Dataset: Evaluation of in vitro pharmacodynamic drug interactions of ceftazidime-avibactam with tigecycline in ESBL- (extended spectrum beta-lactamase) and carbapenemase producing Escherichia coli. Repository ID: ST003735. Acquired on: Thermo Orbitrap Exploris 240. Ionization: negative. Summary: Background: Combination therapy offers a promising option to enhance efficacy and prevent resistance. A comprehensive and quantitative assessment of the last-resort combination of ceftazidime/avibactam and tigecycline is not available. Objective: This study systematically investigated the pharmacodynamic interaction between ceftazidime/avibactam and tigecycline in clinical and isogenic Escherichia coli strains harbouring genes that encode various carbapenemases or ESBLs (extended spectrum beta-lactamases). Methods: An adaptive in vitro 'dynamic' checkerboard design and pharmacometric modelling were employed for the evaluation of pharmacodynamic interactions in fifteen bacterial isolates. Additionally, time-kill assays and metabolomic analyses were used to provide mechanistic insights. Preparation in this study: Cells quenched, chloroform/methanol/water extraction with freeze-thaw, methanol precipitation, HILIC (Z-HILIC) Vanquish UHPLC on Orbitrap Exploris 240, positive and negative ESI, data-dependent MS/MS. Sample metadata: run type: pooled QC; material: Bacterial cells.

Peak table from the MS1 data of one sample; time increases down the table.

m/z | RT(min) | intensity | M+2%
326.111 | 2.43 | 1.4e6 | -
312.095 | 2.43 | 2.7e5 | -
327.024 | 2.43 | 1.1e5 | -
352.049 | 2.43 | 8.9e4 | -
84.951 | 2.44 | 1.7e6 | -
167.932 | 2.44 | 3.6e5 | -
350.051 | 2.44 | 3.3e5 | -
424.150 | 2.44 | 3.1e5 | 35
188.898 | 2.44 | 1.6e5 | -
190.895 | 2.44 | 1.4e5 | -
169.929 | 2.45 | 1.1e5 | -
131.036 | 2.45 | 9.5e4 | -
61.018 | 2.48 | 2.1e6 | -
141.017 | 2.48 | 1.2e6 | -
213.090 | 2.48 | 8.8e4 | -
167.837 | 2.49 | 6.1e5 | -
198.079 | 2.50 | 9.1e4 | -
145.052 | 2.51 | 2.1e5 | -
159.068 | 2.51 | 1.4e5 | -
120.057 | 2.51 | 1.2e5 | -
80.965 | 2.52 | 9.2e4 | -
133.992 | 2.53 | 1.7e6 | 4
132.057 | 2.57 | 2.0e5 | -
83.025 | 2.58 | 1.2e6 | -
65.015 | 2.58 | 7.9e5 | -
107.036 | 2.58 | 2.9e5 | -
145.052 | 2.58 | 2.2e5 | -
118.041 | 2.58 | 1.5e5 | -
133.052 | 2.58 | 1.4e5 | -
65.999 | 2.58 | 1.1e5 | -
131.037 | 2.58 | 9.4e4 | -
110.036 | 2.58 | 9.0e4 | -
264.030 | 2.59 | 2.6e5 | -
132.868 | 2.60 | 7.1e5 | -
170.833 | 2.60 | 2.4e5 | -
136.863 | 2.60 | 1.9e5 | -
168.836 | 2.60 | 1.7e5 | -
167.837 | 2.61 | 6.8e5 | -
172.830 | 2.61 | 1.2e5 | -
94.995 | 2.62 | 2.0e5 | -
172.958 | 2.62 | 1.6e5 | -
236.953 | 2.62 | 9.0e4 | -
107.045 | 2.65 | 1.8e5 | -
171.068 | 2.65 | 1.7e5 | -
145.052 | 2.65 | 1.7e5 | -
186.079 | 2.65 | 1.6e5 | -
157.052 | 2.65 | 1.6e5 | -
163.063 | 2.65 | 1.5e5 | -
130.041 | 2.65 | 1.4e5 | -
61.018 | 2.67 | 2.1e6 | -
136.863 | 2.68 | 2.0e5 | -
145.052 | 2.69 | 1.6e5 | -
157.052 | 2.70 | 1.0e5 | -
136.028 | 2.72 | 9.2e4 | -
61.018 | 2.73 | 2.1e6 | -
83.025 | 2.73 | 8.4e5 | -
73.030 | 2.74 | 1.1e6 | -
403.184 | 2.74 | 6.8e5 | -
61.018 | 2.75 | 2.2e6 | -
121.030 | 2.75 | 1.1e6 | -
340.188 | 2.76 | 9.6e5 | -
376.165 | 2.76 | 4.4e5 | 31
134.895 | 2.76 | 2.6e5 | -
217.034 | 2.76 | 1.5e5 | -
379.102 | 2.78 | 3.4e5 | -
136.028 | 2.79 | 1.3e5 | -
122.033 | 2.79 | 9.4e4 | -
293.052 | 2.80 | 5.9e5 | -
309.026 | 2.80 | 3.2e5 | -
192.990 | 2.80 | 1.1e5 | -
73.030 | 2.81 | 1.0e6 | -
136.863 | 2.81 | 1.7e5 | -
232.930 | 2.81 | 1.2e5 | -
61.018 | 2.82 | 2.1e6 | -
157.052 | 2.82 | 8.8e4 | -
65.015 | 2.83 | 7.3e5 | -
220.009 | 2.83 | 3.1e5 | -
171.008 | 2.83 | 1.5e5 | -
145.052 | 2.83 | 1.5e5 | -
71.014 | 2.83 | 1.4e5 | -
159.068 | 2.83 | 9.9e4 | -
61.018 | 2.84 | 2.1e6 | -
115.004 | 2.85 | 3.1e5 | -
314.209 | 2.85 | 2.0e5 | -
136.992 | 2.85 | 1.0e5 | -
61.018 | 2.86 | 2.1e6 | -
134.866 | 2.86 | 2.3e5 | -
136.863 | 2.86 | 1.9e5 | -
141.017 | 2.88 | 1.1e6 | -
83.025 | 2.88 | 8.2e5 | -
145.052 | 2.88 | 1.3e5 | -
133.052 | 2.88 | 1.0e5 | -
110.976 | 2.90 | 4.2e5 | -
61.018 | 2.91 | 2.0e6 | -
101.025 | 2.92 | 1.8e5 | -
136.863 | 2.92 | 1.7e5 | -
83.025 | 2.93 | 6.0e5 | -
167.837 | 2.93 | 4.5e5 | -
129.020 | 2.94 | 2.1e5 | -
171.832 | 2.94 | 1.8e5 | -
61.018 | 2.95 | 2.0e6 | -
132.868 | 2.95 | 6.4e5 | -
61.018 | 2.97 | 2.0e6 | -
167.837 | 2.97 | 5.5e5 | -
169.834 | 2.97 | 5.2e5 | -
83.025 | 3.00 | 9.7e5 | -
107.036 | 3.00 | 2.3e5 | -
171.068 | 3.00 | 2.2e5 | -
145.052 | 3.00 | 1.8e5 | -
186.079 | 3.00 | 1.6e5 | -
132.057 | 3.00 | 1.6e5 | -
157.052 | 3.00 | 1.5e5 | -
159.068 | 3.00 | 1.2e5 | -
118.041 | 3.00 | 1.1e5 | -
130.041 | 3.00 | 1.1e5 | -
213.090 | 3.00 | 1.1e5 | -
172.063 | 3.00 | 1.1e5 | -
163.063 | 3.00 | 1.0e5 | -
65.999 | 3.00 | 1.0e5 | -
198.079 | 3.00 | 9.5e4 | -
194.974 | 3.00 | 9.1e4 | -
225.090 | 3.00 | 9.0e4 | -
229.156 | 3.02 | 7.1e5 | -
170.833 | 3.02 | 3.0e5 | -
194.906 | 3.02 | 2.6e5 | -
168.836 | 3.02 | 2.0e5 | -
172.098 | 3.02 | 1.5e5 | -
61.018 | 3.03 | 2.0e6 | -
141.017 | 3.03 | 1.2e6 | -
167.837 | 3.04 | 4.9e5 | -
180.924 | 3.04 | 1.7e5 | -
172.830 | 3.04 | 1.5e5 | -
149.028 | 3.04 | 1.0e5 | -
61.018 | 3.05 | 2.1e6 | -
156.991 | 3.05 | 3.3e5 | -
136.863 | 3.05 | 1.7e5 | -
186.079 | 3.08 | 1.3e5 | -
217.878 | 3.10 | 1.7e5 | -
61.018 | 3.11 | 2.1e6 | -
146.966 | 3.11 | 2.0e6 | -
83.025 | 3.12 | 1.0e6 | -
107.036 | 3.12 | 2.7e5 | -
145.052 | 3.12 | 2.4e5 | -
107.045 | 3.12 | 1.9e5 | -
186.079 | 3.12 | 1.9e5 | -
157.052 | 3.12 | 1.7e5 | -
133.052 | 3.12 | 1.3e5 | -
159.068 | 3.12 | 1.3e5 | -
131.037 | 3.12 | 1.0e5 | -
148.052 | 3.12 | 9.5e4 | -
223.799 | 3.12 | 9.4e4 | -
213.090 | 3.12 | 8.8e4 | -
146.966 | 3.15 | 2.4e6 | -
243.900 | 3.15 | 1.2e6 | -
223.873 | 3.15 | 5.0e5 | -
245.895 | 3.15 | 4.6e5 | -
248.894 | 3.15 | 3.8e5 | -
161.914 | 3.15 | 3.3e5 | -
198.905 | 3.15 | 2.8e5 | -
197.852 | 3.15 | 2.5e5 | -
196.853 | 3.15 | 2.2e5 | -
195.855 | 3.15 | 1.8e5 | -
162.940 | 3.15 | 1.6e5 | -
250.892 | 3.15 | 1.6e5 | -
304.115 | 3.15 | 1.4e5 | -
222.874 | 3.15 | 1.2e5 | -
244.897 | 3.16 | 2.2e6 | 2
221.875 | 3.16 | 8.6e5 | -
159.887 | 3.16 | 1.8e5 | -
225.870 | 3.16 | 1.1e5 | -
417.873 | 3.16 | 1.0e5 | -
240.902 | 3.17 | 1.2e5 | -
433.847 | 3.17 | 1.1e5 | -
231.944 | 3.17 | 9.9e4 | -
61.018 | 3.19 | 2.0e6 | -
145.052 | 3.19 | 2.1e5 | -
148.052 | 3.19 | 9.5e4 | -
123.057 | 3.19 | 9.3e4 | -
194.856 | 3.20 | 3.2e5 | -
198.851 | 3.20 | 9.4e4 | -
356.172 | 3.23 | 3.3e5 | -
61.018 | 3.25 | 2.1e6 | -
136.863 | 3.26 | 1.6e5 | -
355.188 | 3.26 | 1.0e5 | -
132.868 | 3.27 | 6.4e5 | -
61.018 | 3.28 | 2.0e6 | -
129.056 | 3.28 | 3.7e5 | -
141.017 | 3.29 | 1.1e6 | -
83.025 | 3.29 | 7.7e5 | -
168.836 | 3.29 | 1.3e5 | -
153.020 | 3.30 | 2.3e5 | -
172.830 | 3.30 | 9.6e4 | -
61.018 | 3.33 | 2.1e6 | -
169.834 | 3.33 | 5.3e5 | -
99.009 | 3.34 | 1.0e6 | -
171.832 | 3.34 | 2.2e5 | -
131.035 | 3.35 | 4.4e5 | -
170.833 | 3.35 | 2.0e5 | -
213.038 | 3.35 | 1.1e5 | -
83.025 | 3.36 | 1.0e6 | -
203.940 | 3.36 | 1.2e5 | -
65.015 | 3.37 | 7.6e5 | -
109.041 | 3.37 | 4.7e5 | -
171.068 | 3.37 | 3.5e5 | -
91.030 | 3.37 | 3.4e5 | -
107.036 | 3.37 | 3.2e5 | -
145.052 | 3.37 | 2.8e5 | -
132.057 | 3.37 | 2.6e5 | -
186.079 | 3.37 | 2.5e5 | -
124.052 | 3.37 | 2.4e5 | -
157.052 | 3.37 | 2.4e5 | -
159.068 | 3.37 | 2.1e5 | -
163.063 | 3.37 | 2.1e5 | -
130.041 | 3.37 | 1.7e5 | -
198.079 | 3.37 | 1.7e5 | -
213.090 | 3.37 | 1.5e5 | -
133.052 | 3.37 | 1.5e5 | -
92.026 | 3.37 | 1.5e5 | -
118.041 | 3.37 | 1.4e5 | -
172.063 | 3.37 | 1.3e5 | -
121.052 | 3.37 | 1.2e5 | -
175.063 | 3.37 | 1.2e5 | -
148.052 | 3.37 | 1.2e5 | -
136.052 | 3.37 | 1.1e5 | -
173.084 | 3.37 | 1.1e5 | -
194.974 | 3.37 | 1.1e5 | -
225.090 | 3.37 | 1.1e5 | -
131.037 | 3.37 | 1.0e5 | -
65.999 | 3.37 | 1.0e5 | -
183.068 | 3.37 | 9.6e4 | -
147.068 | 3.37 | 9.2e4 | -
200.094 | 3.37 | 9.2e4 | -
210.079 | 3.37 | 9.0e4 | -
184.063 | 3.37 | 8.9e4 | -
189.078 | 3.37 | 8.9e4 | -
105.046 | 3.37 | 8.9e4 | -
123.057 | 3.37 | 8.8e4 | -
61.018 | 3.38 | 1.9e6 | -
120.057 | 3.38 | 1.5e5 | -
141.017 | 3.39 | 1.2e6 | -
167.837 | 3.39 | 6.4e5 | -
162.042 | 3.39 | 9.5e4 | -
61.018 | 3.41 | 2.0e6 | -
146.966 | 3.42 | 6.4e5 | -
132.868 | 3.43 | 5.8e5 | -
167.837 | 3.45 | 4.7e5 | -
275.104 | 3.45 | 1.2e5 | -
208.935 | 3.46 | 1.2e5 | -
83.025 | 3.47 | 7.9e5 | -
232.925 | 3.47 | 1.1e5 | -
73.030 | 3.51 | 1.0e6 | -
61.018 | 3.52 | 2.0e6 | -
141.017 | 3.52 | 1.2e6 | -
116.929 | 3.52 | 2.9e5 | -
172.958 | 3.52 | 1.6e5 | -
83.025 | 3.58 | 9.6e5 | -
65.015 | 3.58 | 8.1e5 | -
145.052 | 3.58 | 2.4e5 | -
107.036 | 3.58 | 2.2e5 | -
132.057 | 3.58 | 1.6e5 | -
130.041 | 3.58 | 1.5e5 | -
131.036 | 3.58 | 1.2e5 | -
132.868 | 3.60 | 5.3e5 | -
83.025 | 3.61 | 8.5e5 | -
136.863 | 3.63 | 1.3e5 | -
186.079 | 3.65 | 1.0e5 | -
159.068 | 3.65 | 9.0e4 | -
65.015 | 3.66 | 5.5e5 | -
61.018 | 3.69 | 2.1e6 | -
236.004 | 3.69 | 2.4e5 | -
179.035 | 3.71 | 1.0e5 | -
141.017 | 3.74 | 1.1e6 | -
152.023 | 3.75 | 2.2e5 | -
241.120 | 3.77 | 1.4e6 | 2
73.030 | 3.77 | 1.2e6 | -
250.952 | 3.78 | 2.6e5 | -
304.115 | 3.78 | 1.6e5 | -
121.030 | 3.78 | 1.0e5 | -
325.042 | 3.79 | 6.7e5 | -
179.038 | 3.79 | 1.4e5 | -
61.018 | 3.80 | 2.2e6 | -
83.025 | 3.80 | 1.7e6 | -
124.052 | 3.80 | 3.6e5 | -
108.020 | 3.80 | 2.7e5 | -
157.052 | 3.80 | 2.5e5 | -
96.057 | 3.80 | 1.1e5 | -
198.079 | 3.80 | 1.1e5 | -
65.015 | 3.81 | 1.3e6 | -
109.041 | 3.81 | 6.8e5 | -
107.036 | 3.81 | 5.5e5 | -
91.030 | 3.81 | 4.6e5 | -
132.057 | 3.81 | 3.6e5 | -
68.014 | 3.81 | 2.9e5 | -
341.016 | 3.81 | 2.5e5 | -
92.026 | 3.81 | 2.4e5 | -
130.041 | 3.81 | 2.4e5 | -
118.041 | 3.81 | 2.3e5 | -
131.036 | 3.81 | 2.3e5 | -
171.068 | 3.81 | 2.2e5 | -
163.063 | 3.81 | 2.0e5 | -
65.999 | 3.81 | 1.8e5 | -
159.068 | 3.81 | 1.7e5 | -
110.036 | 3.81 | 1.5e5 | -
82.030 | 3.81 | 1.5e5 | -
136.052 | 3.81 | 1.4e5 | -
147.068 | 3.81 | 1.3e5 | -
105.046 | 3.81 | 1.3e5 | -
134.036 | 3.81 | 1.2e5 | -
122.036 | 3.81 | 1.2e5 | -
138.067 | 3.81 | 1.0e5 | -
97.041 | 3.81 | 1.0e5 | -
134.073 | 3.81 | 1.0e5 | -
95.025 | 3.81 | 1.0e5 | -
66.010 | 3.81 | 9.8e4 | -
172.063 | 3.81 | 9.4e4 | -
145.052 | 3.82 | 4.1e5 | -
120.057 | 3.82 | 2.4e5 | -
133.052 | 3.82 | 2.0e5 | -
186.079 | 3.82 | 1.8e5 | -
123.057 | 3.82 | 1.6e5 | -
148.052 | 3.82 | 1.5e5 | -
121.052 | 3.82 | 1.5e5 | -
248.925 | 3.82 | 1.5e5 | -
150.067 | 3.82 | 1.2e5 | -
144.057 | 3.82 | 1.1e5 | -
67.030 | 3.82 | 9.5e4 | -
364.982 | 3.82 | 9.0e4 | -
104.026 | 3.82 | 8.8e4 | -
250.923 | 3.83 | 9.7e4 | -
151.052 | 3.83 | 8.8e4 | -
61.018 | 3.84 | 2.0e6 | -
158.939 | 3.84 | 1.1e5 | -
73.030 | 3.85 | 1.2e6 | -
151.029 | 3.85 | 9.2e4 | -
141.017 | 3.86 | 1.1e6 | -
214.022 | 3.86 | 4.3e5 | -
132.868 | 3.87 | 4.4e5 | -
109.041 | 3.88 | 7.1e5 | -
107.036 | 3.88 | 5.6e5 | -
91.030 | 3.88 | 4.8e5 | -
145.052 | 3.88 | 4.3e5 | -
132.057 | 3.88 | 3.9e5 | -
107.045 | 3.88 | 3.6e5 | -
137.105 | 3.88 | 3.1e5 | -
130.041 | 3.88 | 2.9e5 | -
157.052 | 3.88 | 2.7e5 | -
92.026 | 3.88 | 2.4e5 | -
163.063 | 3.88 | 2.2e5 | -
118.041 | 3.88 | 2.2e5 | -
133.052 | 3.88 | 2.2e5 | -
120.057 | 3.88 | 2.2e5 | -
131.037 | 3.88 | 2.1e5 | -
186.079 | 3.88 | 2.1e5 | -
159.068 | 3.88 | 2.0e5 | -
148.052 | 3.88 | 1.7e5 | -
123.057 | 3.88 | 1.5e5 | -
147.068 | 3.88 | 1.5e5 | -
136.052 | 3.88 | 1.5e5 | -
121.052 | 3.88 | 1.4e5 | -
105.046 | 3.88 | 1.3e5 | -
150.067 | 3.88 | 1.2e5 | -
122.036 | 3.88 | 1.2e5 | -
186.114 | 3.88 | 1.1e5 | -
198.079 | 3.88 | 1.1e5 | -
96.057 | 3.88 | 1.0e5 | -
172.063 | 3.88 | 1.0e5 | -
173.084 | 3.88 | 1.0e5 | -
134.073 | 3.88 | 9.7e4 | -
175.063 | 3.88 | 9.5e4 | -
116.026 | 3.88 | 9.1e4 | -
144.057 | 3.88 | 9.1e4 | -
107.025 | 3.88 | 8.9e4 | -
136.863 | 3.90 | 1.2e5 | -
145.052 | 3.92 | 2.7e5 | -
132.057 | 3.92 | 2.5e5 | -
107.045 | 3.92 | 2.3e5 | -
348.160 | 3.92 | 1.1e5 | -
131.037 | 3.92 | 1.1e5 | -
155.002 | 3.94 | 5.4e5 | -
141.017 | 3.95 | 1.1e6 | -
61.018 | 3.96 | 2.0e6 | -
106.041 | 3.96 | 1.5e6 | -
87.009 | 3.97 | 3.3e5 | -
132.868 | 3.99 | 3.8e5 | -
136.863 | 4.00 | 1.0e5 | -
141.017 | 4.01 | 1.1e6 | -
61.018 | 4.02 | 2.0e6 | -
117.056 | 4.02 | 1.0e5 | -
265.075 | 4.03 | 1.9e6 | -
73.030 | 4.03 | 1.1e6 | -
145.052 | 4.05 | 1.8e5 | -
159.068 | 4.05 | 1.2e5 | -
148.052 | 4.05 | 1.0e5 | -
65.015 | 4.06 | 1.1e6 | -
83.025 | 4.06 | 9.6e5 | -
66.010 | 4.06 | 1.5e5 | -
90.010 | 4.06 | 1.4e5 | -
227.104 | 4.06 | 1.2e5 | -
131.037 | 4.06 | 1.1e5 | -
61.018 | 4.07 | 2.0e6 | -
